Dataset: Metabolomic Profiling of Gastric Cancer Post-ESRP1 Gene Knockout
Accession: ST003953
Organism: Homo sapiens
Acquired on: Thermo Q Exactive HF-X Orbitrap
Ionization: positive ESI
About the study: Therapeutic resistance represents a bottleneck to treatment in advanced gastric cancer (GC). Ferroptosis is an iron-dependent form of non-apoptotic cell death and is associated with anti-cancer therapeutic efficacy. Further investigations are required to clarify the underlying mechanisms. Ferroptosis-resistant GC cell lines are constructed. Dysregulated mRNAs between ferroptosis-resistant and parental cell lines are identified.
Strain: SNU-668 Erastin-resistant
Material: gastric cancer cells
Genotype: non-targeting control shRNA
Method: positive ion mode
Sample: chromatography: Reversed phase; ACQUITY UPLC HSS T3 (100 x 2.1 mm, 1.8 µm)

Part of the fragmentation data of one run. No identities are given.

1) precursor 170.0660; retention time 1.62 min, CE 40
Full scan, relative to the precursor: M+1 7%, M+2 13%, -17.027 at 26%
106.0731 / 28 | 107.0793 / 36 | 112.0806 / 18 | 123.0998 / 11 | 124.1059 / 197 | 125.1120 / 999 | 135.0739 / 24 | 154.0905 / 10

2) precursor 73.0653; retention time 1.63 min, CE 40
53.0392 / 27 | 55.0181 / 49 | 55.0548 / 999 | 56.0503 / 83 | 56.0579 / 77 | 57.0338 / 41 | 58.0418 / 37 | 58.9946 / 20 | 61.0110 / 172 | 62.0242 / 26 | 62.9901 / 57 | 71.0297 / 77 | 73.0652 / 399

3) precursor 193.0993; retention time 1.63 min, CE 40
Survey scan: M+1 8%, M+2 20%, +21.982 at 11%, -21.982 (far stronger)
58.0656 / 101 | 100.9904 / 106 | 135.0431 / 257 | 150.1064 / 82 | 170.9117 / 173 | 188.9237 / 108 | 193.0988 / 999

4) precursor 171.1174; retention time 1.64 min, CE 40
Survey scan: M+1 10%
106.0731 / 25 | 107.0792 / 36 | 108.0850 / 10 | 112.0805 / 18 | 124.1058 / 174 | 125.1119 / 999 | 126.1153 / 76 | 135.0738 / 21 | 171.1171 / 56

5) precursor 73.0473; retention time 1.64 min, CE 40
53.0393 / 42 | 55.0183 / 37 | 55.0548 / 999 | 56.0501 / 79 | 56.0583 / 63 | 57.0344 / 36 | 58.0419 / 48 | 61.0109 / 178 | 62.0243 / 21 | 62.9904 / 50 | 71.0297 / 67 | 73.0473 / 844

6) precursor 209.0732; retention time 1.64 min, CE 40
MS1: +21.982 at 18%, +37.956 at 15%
70.0656 / 546 | 106.0870 / 503 | 149.0233 / 999

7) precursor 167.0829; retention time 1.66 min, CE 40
94.0734 / 13 | 103.0542 / 16 | 104.0577 / 68 | 108.0526 / 16 | 120.0807 / 180 | 121.0840 / 999 | 122.0874 / 39 | 132.0523 / 35 | 150.0630 / 12

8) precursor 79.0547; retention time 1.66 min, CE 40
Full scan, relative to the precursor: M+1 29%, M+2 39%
51.0235 / 112 | 53.0027 / 40 | 53.0391 / 401 | 56.9653 / 55 | 61.0110 / 47 | 63.9982 / 81 | 68.6191 / 18 | 77.0390 / 264 | 79.0546 / 999

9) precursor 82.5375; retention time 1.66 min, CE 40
53.0030 / 17 | 53.0190 / 17 | 53.0393 / 47 | 55.0548 / 891 | 62.0243 / 354 | 63.0233 / 28 | 71.0295 / 999 | 72.0284 / 125 | 79.0535 / 19 | 80.0349 / 41 | 80.0589 / 54

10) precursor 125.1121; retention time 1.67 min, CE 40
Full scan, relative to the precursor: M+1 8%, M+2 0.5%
94.0734 / 12 | 95.0797 / 13 | 97.0627 / 5 | 97.0952 / 41 | 98.0692 / 6 | 98.1014 / 35 | 105.0669 / 34 | 106.0731 / 151 | 107.0792 / 144 | 108.0850 / 31 | 125.1120 / 999

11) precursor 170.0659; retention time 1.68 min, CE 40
106.0731 / 29 | 107.0793 / 37 | 112.0805 / 18 | 123.0997 / 11 | 124.1058 / 205 | 125.1119 / 999 | 135.0739 / 25

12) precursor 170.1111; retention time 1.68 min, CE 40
106.0732 / 28 | 107.0794 / 37 | 112.0806 / 17 | 123.0997 / 11 | 124.1059 / 203 | 125.1120 / 999 | 135.0739 / 23

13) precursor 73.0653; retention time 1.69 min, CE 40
53.0390 / 32 | 55.0181 / 30 | 55.0547 / 999 | 56.0502 / 97 | 56.0581 / 79 | 57.0340 / 47 | 58.0417 / 46 | 61.0108 / 190 | 62.0103 / 30 | 62.0243 / 34 | 62.9900 / 47 | 71.0295 / 85 | 73.0651 / 455

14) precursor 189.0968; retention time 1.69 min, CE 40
65.0833 / 31 | 68.9826 / 544 | 69.9832 / 55 | 72.0809 / 48 | 86.0953 / 38 | 86.9929 / 999 | 87.9935 / 81 | 101.0790 / 31 | 105.0034 / 802 | 106.0039 / 62 | 114.9439 / 28 | 123.0127 / 56 | 143.0839 / 31 | 147.0495 / 338 | 148.0518 / 85 | 165.0612 / 60

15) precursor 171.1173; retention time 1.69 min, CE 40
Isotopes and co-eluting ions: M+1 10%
106.0731 / 26 | 107.0793 / 35 | 108.0851 / 11 | 112.0806 / 18 | 124.1058 / 172 | 125.1120 / 999 | 125.1454 / 11 | 126.1154 / 76 | 135.0739 / 22 | 154.0906 / 10 | 171.1172 / 54

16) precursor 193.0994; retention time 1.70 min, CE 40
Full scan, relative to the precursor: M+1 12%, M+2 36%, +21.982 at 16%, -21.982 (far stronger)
58.0658 / 218 | 135.0443 / 761 | 170.9154 / 314 | 193.0966 / 999

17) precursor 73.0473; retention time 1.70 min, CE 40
53.0390 / 56 | 55.0183 / 43 | 55.0548 / 985 | 56.0501 / 91 | 56.0581 / 101 | 57.0340 / 46 | 58.0241 / 20 | 58.0417 / 55 | 58.9955 / 20 | 61.0109 / 228 | 62.0244 / 44 | 62.9901 / 57 | 71.0294 / 60 | 73.0472 / 999

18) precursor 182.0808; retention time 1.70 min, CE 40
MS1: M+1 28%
53.0388 / 24 | 56.9430 / 16 | 77.0388 / 50 | 91.0545 / 63 | 95.0492 / 89 | 97.9690 / 24 | 105.0335 / 999 | 113.9637 / 102 | 119.0491 / 76 | 123.0440 / 130 | 136.0755 / 274 | 137.0778 / 24 | 141.9595 / 26 | 147.0441 / 50 | 158.9735 / 20 | 159.9685 / 20 | 165.0542 / 118 | 182.0785 / 19

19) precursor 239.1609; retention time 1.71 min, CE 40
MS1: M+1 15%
68.9829 / 271 | 86.0088 / 175 | 105.0039 / 258 | 124.1067 / 170 | 125.1122 / 466 | 239.1593 / 999

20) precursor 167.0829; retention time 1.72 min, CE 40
94.0737 / 13 | 103.0541 / 16 | 104.0576 / 69 | 108.0524 / 16 | 120.0806 / 176 | 121.0840 / 999 | 122.0874 / 36 | 132.0520 / 31 | 150.0624 / 12

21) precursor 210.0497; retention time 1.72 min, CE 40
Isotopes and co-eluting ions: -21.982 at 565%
60.0834 / 41 | 70.0656 / 81 | 90.9052 / 43 | 106.0858 / 67 | 156.9746 / 71 | 165.0727 / 37 | 179.0728 / 37 | 182.9903 / 70 | 186.9680 / 51 | 210.0491 / 999

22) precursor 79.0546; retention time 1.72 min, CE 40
51.0236 / 71 | 53.0027 / 21 | 53.0391 / 448 | 56.9586 / 16 | 56.9652 / 63 | 60.9866 / 26 | 61.0109 / 48 | 63.9982 / 67 | 77.0390 / 288 | 79.0546 / 999

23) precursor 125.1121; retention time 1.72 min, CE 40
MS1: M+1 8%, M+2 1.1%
84.9601 / 5 | 94.0732 / 13 | 95.0796 / 14 | 96.0883 / 6 | 97.0951 / 41 | 98.1013 / 34 | 105.0668 / 34 | 106.0730 / 149 | 107.0791 / 141 | 108.0848 / 33 | 125.1119 / 999

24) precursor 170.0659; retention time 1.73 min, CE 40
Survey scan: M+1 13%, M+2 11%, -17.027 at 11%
68.9826 / 11 | 86.9930 / 20 | 105.0033 / 15 | 106.0732 / 27 | 107.0794 / 35 | 112.0805 / 16 | 123.0998 / 12 | 124.1058 / 214 | 125.1120 / 999 | 125.1459 / 11 | 135.0742 / 24

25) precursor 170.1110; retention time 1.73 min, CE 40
68.9826 / 14 | 86.9931 / 21 | 105.0035 / 12 | 106.0732 / 26 | 107.0794 / 35 | 112.0806 / 17 | 123.0998 / 11 | 124.1059 / 204 | 125.1121 / 999 | 135.0741 / 22

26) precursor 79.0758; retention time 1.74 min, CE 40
51.0237 / 145 | 52.8501 / 42 | 53.0029 / 43 | 53.0391 / 999 | 56.9653 / 154 | 60.9871 / 85 | 61.0112 / 102 | 63.9982 / 179 | 77.0389 / 663

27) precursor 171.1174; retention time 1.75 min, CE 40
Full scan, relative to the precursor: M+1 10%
106.0731 / 27 | 107.0792 / 37 | 108.0851 / 10 | 112.0804 / 17 | 124.1058 / 174 | 125.1120 / 999 | 125.1455 / 12 | 126.1154 / 80 | 135.0739 / 22 | 171.1171 / 50

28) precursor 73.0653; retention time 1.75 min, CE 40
53.0391 / 51 | 55.0185 / 29 | 55.0548 / 999 | 56.0501 / 71 | 56.0581 / 70 | 57.0342 / 46 | 58.0418 / 39 | 61.0109 / 210 | 62.0244 / 59 | 62.9903 / 52 | 71.0296 / 115 | 73.0653 / 394

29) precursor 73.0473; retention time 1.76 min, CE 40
53.0391 / 47 | 55.0183 / 50 | 55.0547 / 999 | 56.0502 / 91 | 56.0580 / 95 | 57.0342 / 43 | 58.0420 / 35 | 58.9949 / 22 | 61.0109 / 214 | 62.0240 / 28 | 62.9902 / 60 | 71.0296 / 130 | 73.0472 / 899

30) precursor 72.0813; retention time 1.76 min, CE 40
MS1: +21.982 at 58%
53.0390 / 50 | 55.0184 / 25 | 55.0548 / 999 | 56.0499 / 17 | 56.0582 / 18 | 57.0578 / 120 | 58.0417 / 15 | 61.0109 / 86 | 62.9899 / 24 | 72.0812 / 473

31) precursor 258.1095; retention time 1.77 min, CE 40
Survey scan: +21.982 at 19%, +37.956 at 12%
60.0815 / 95 | 86.0965 / 147 | 98.9845 / 24 | 104.1071 / 999 | 105.1119 / 36 | 124.9999 / 228 | 184.0733 / 108 | 258.1100 / 394

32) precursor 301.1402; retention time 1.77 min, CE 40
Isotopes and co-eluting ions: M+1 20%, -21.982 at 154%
120.0809 / 311 | 137.0457 / 743 | 154.9410 / 114 | 166.0860 / 260 | 301.1383 / 999

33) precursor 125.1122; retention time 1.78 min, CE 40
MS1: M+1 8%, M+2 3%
84.9603 / 13 | 94.0737 / 12 | 95.0790 / 13 | 96.0880 / 5 | 97.0618 / 5 | 97.0952 / 36 | 98.0681 / 5 | 98.1014 / 33 | 105.0669 / 33 | 106.0731 / 147 | 107.0792 / 146 | 108.0851 / 33 | 125.1121 / 999

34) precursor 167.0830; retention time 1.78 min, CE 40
94.0732 / 13 | 103.0543 / 16 | 104.0577 / 64 | 108.0526 / 15 | 120.0808 / 187 | 121.0841 / 999 | 122.0875 / 37 | 132.0522 / 33 | 150.0629 / 11

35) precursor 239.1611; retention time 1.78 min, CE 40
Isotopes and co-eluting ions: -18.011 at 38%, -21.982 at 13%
51.1108 / 69 | 56.1044 / 69 | 56.5355 / 77 | 80.1475 / 66 | 125.1120 / 99 | 162.6413 / 72 | 239.1621 / 999

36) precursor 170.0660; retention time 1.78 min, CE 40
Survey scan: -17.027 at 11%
68.9826 / 21 | 86.9931 / 39 | 105.0035 / 34 | 106.0732 / 25 | 107.0793 / 33 | 112.0807 / 17 | 123.0995 / 11 | 124.1058 / 207 | 125.1120 / 999 | 125.1455 / 11 | 128.0193 / 21 | 135.0739 / 23

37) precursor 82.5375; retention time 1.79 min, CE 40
53.0027 / 22 | 53.0391 / 31 | 55.0548 / 677 | 62.0243 / 385 | 63.0229 / 46 | 71.0295 / 999 | 72.0282 / 126 | 80.0346 / 38 | 80.0576 / 22

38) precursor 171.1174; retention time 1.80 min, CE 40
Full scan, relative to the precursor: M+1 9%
106.0732 / 26 | 107.0793 / 33 | 108.0853 / 12 | 112.0807 / 17 | 124.1058 / 176 | 125.1120 / 999 | 126.1155 / 81 | 135.0740 / 20 | 136.0801 / 12 | 171.1176 / 56

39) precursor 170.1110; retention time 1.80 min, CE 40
68.9826 / 31 | 86.9930 / 44 | 105.0034 / 31 | 106.0732 / 24 | 107.0794 / 31 | 112.0806 / 16 | 123.0998 / 11 | 124.1058 / 197 | 125.1120 / 999 | 128.0194 / 23 | 135.0739 / 20 | 154.0907 / 10

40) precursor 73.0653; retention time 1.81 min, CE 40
53.0391 / 45 | 55.0182 / 43 | 55.0548 / 999 | 56.0497 / 92 | 56.0582 / 77 | 57.0340 / 49 | 58.0416 / 33 | 58.0617 / 17 | 58.9955 / 17 | 61.0110 / 190 | 62.0243 / 45 | 62.9902 / 51 | 71.0296 / 124 | 73.0653 / 455

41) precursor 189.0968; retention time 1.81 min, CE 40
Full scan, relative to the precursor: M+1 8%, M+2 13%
68.9826 / 540 | 69.9837 / 74 | 72.0815 / 60 | 86.0965 / 49 | 86.9931 / 999 | 87.9941 / 136 | 105.0033 / 797 | 106.0045 / 79 | 123.0139 / 74 | 147.0500 / 378 | 148.0523 / 63 | 165.0616 / 56 | 166.9963 / 39

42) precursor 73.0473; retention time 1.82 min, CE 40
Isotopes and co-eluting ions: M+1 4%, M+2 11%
53.0390 / 53 | 55.0181 / 39 | 55.0547 / 999 | 56.0500 / 66 | 56.0581 / 76 | 57.0341 / 44 | 58.0419 / 47 | 61.0110 / 158 | 62.0102 / 15 | 62.0243 / 53 | 62.9905 / 38 | 71.0296 / 116 | 73.0472 / 779

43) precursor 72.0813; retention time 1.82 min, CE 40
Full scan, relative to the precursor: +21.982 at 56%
53.0392 / 39 | 55.0185 / 32 | 55.0548 / 999 | 56.0500 / 18 | 56.0582 / 23 | 57.0578 / 137 | 58.0417 / 15 | 61.0111 / 100 | 62.9902 / 23 | 72.0812 / 550

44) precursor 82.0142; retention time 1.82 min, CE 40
53.0025 / 23 | 53.0393 / 22 | 55.0548 / 538 | 56.9654 / 69 | 62.0243 / 428 | 67.9986 / 11 | 71.0296 / 999 | 80.0345 / 45 | 80.0585 / 25 | 82.0140 / 111

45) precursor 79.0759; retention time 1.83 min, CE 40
51.0235 / 146 | 53.0026 / 79 | 53.0392 / 999 | 56.9655 / 277 | 60.9871 / 131 | 61.0110 / 161 | 63.9982 / 215 | 67.6779 / 44 | 77.0391 / 345

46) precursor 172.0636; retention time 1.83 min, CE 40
67.0547 / 18 | 70.9803 / 56 | 84.0118 / 18 | 88.9905 / 64 | 107.0008 / 71 | 107.0769 / 28 | 108.0830 / 38 | 109.1026 / 20 | 113.0847 / 18 | 124.1056 / 37 | 125.1109 / 347 | 125.1320 / 19 | 126.1155 / 999 | 127.1184 / 34 | 130.0171 / 44 | 136.0778 / 23 | 136.9311 / 21 | 154.9423 / 28

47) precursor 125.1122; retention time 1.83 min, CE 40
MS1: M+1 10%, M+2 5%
84.9602 / 21 | 94.0732 / 9 | 95.0795 / 14 | 96.0871 / 6 | 97.0620 / 6 | 97.0952 / 40 | 98.1015 / 32 | 105.0667 / 30 | 106.0732 / 146 | 107.0792 / 125 | 108.0848 / 29 | 125.1120 / 999

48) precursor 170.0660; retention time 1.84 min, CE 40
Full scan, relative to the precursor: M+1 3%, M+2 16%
68.9826 / 46 | 82.0139 / 12 | 86.9931 / 69 | 105.0033 / 49 | 106.0732 / 25 | 107.0794 / 29 | 110.0092 / 14 | 112.0808 / 16 | 124.1059 / 205 | 125.1121 / 999 | 128.0192 / 36 | 135.0741 / 26 | 147.0506 / 12

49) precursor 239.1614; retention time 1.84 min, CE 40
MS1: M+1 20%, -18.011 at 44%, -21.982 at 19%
56.1288 / 94 | 57.4978 / 108 | 239.1614 / 999

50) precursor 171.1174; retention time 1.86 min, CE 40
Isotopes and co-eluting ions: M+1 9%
106.0730 / 24 | 107.0793 / 32 | 112.0805 / 14 | 124.1058 / 175 | 125.1120 / 999 | 126.1154 / 78 | 135.0738 / 21 | 136.0805 / 10 | 171.1176 / 57

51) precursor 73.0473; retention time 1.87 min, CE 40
53.0393 / 42 | 55.0184 / 53 | 55.0548 / 999 | 56.0503 / 92 | 56.0577 / 78 | 57.0340 / 47 | 58.0419 / 50 | 61.0109 / 233 | 62.0247 / 52 | 62.9902 / 45 | 71.0297 / 143 | 73.0473 / 855

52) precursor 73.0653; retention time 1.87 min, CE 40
53.0392 / 46 | 55.0183 / 47 | 55.0548 / 999 | 56.0503 / 71 | 56.0579 / 68 | 57.0341 / 42 | 57.0577 / 18 | 58.0242 / 15 | 58.0419 / 35 | 61.0109 / 184 | 62.0244 / 29 | 62.9902 / 35 | 64.9727 / 14 | 71.0297 / 114 | 73.0652 / 423

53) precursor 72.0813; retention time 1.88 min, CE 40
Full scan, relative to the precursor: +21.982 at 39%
53.0392 / 47 | 55.0186 / 34 | 55.0548 / 999 | 56.0500 / 23 | 56.0578 / 17 | 57.0578 / 127 | 58.0418 / 18 | 61.0110 / 78 | 62.9903 / 24 | 72.0812 / 508

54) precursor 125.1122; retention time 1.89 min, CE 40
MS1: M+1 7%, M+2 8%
79.0522 / 7 | 84.9599 / 40 | 94.0734 / 13 | 95.0794 / 17 | 96.0867 / 7 | 97.0952 / 41 | 98.1014 / 30 | 105.0669 / 30 | 106.0731 / 153 | 107.0792 / 143 | 108.0442 / 6 | 108.0846 / 34 | 122.0896 / 6 | 125.1120 / 999

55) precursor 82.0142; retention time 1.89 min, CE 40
53.0027 / 13 | 53.0392 / 11 | 55.0547 / 323 | 56.9654 / 48 | 62.0243 / 303 | 71.0295 / 999 | 78.0370 / 11 | 80.0345 / 55 | 80.0585 / 15 | 82.0141 / 90

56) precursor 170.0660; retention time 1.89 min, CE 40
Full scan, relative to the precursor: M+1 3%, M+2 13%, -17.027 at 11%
68.9826 / 69 | 82.0141 / 20 | 86.9930 / 119 | 87.9936 / 14 | 100.0247 / 18 | 105.0034 / 101 | 106.0042 / 13 | 106.0731 / 27 | 107.0794 / 32 | 110.0090 / 19 | 112.0805 / 14 | 124.1058 / 206 | 125.1120 / 999 | 128.0192 / 61 | 129.0205 / 12 | 135.0742 / 20 | 147.0504 / 27 | 154.0901 / 12

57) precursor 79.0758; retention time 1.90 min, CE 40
51.0236 / 92 | 53.0029 / 75 | 53.0392 / 999 | 56.9657 / 226 | 60.9871 / 125 | 61.0112 / 186 | 63.9983 / 309 | 68.7362 / 65 | 77.0390 / 262

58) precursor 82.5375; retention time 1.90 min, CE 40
53.0025 / 14 | 53.0193 / 14 | 53.0386 / 16 | 55.0548 / 455 | 62.0243 / 408 | 63.0231 / 49 | 71.0295 / 999 | 72.0282 / 143 | 78.0373 / 14 | 80.0347 / 35 | 80.0585 / 14

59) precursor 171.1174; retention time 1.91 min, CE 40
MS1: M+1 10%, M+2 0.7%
69.9831 / 10 | 87.9939 / 18 | 88.9900 / 13 | 106.0050 / 12 | 106.0730 / 22 | 107.0009 / 11 | 107.0792 / 34 | 108.0854 / 10 | 112.0800 / 17 | 124.1058 / 180 | 125.1120 / 999 | 126.1154 / 78 | 135.0737 / 19 | 171.1179 / 55

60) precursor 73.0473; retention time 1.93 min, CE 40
50.2757 / 16 | 53.0392 / 43 | 55.0183 / 48 | 55.0548 / 999 | 56.0500 / 71 | 56.0583 / 67 | 57.0340 / 53 | 58.0418 / 43 | 61.0110 / 190 | 62.0245 / 51 | 62.9902 / 43 | 70.2920 / 13 | 71.0297 / 137 | 73.0472 / 842
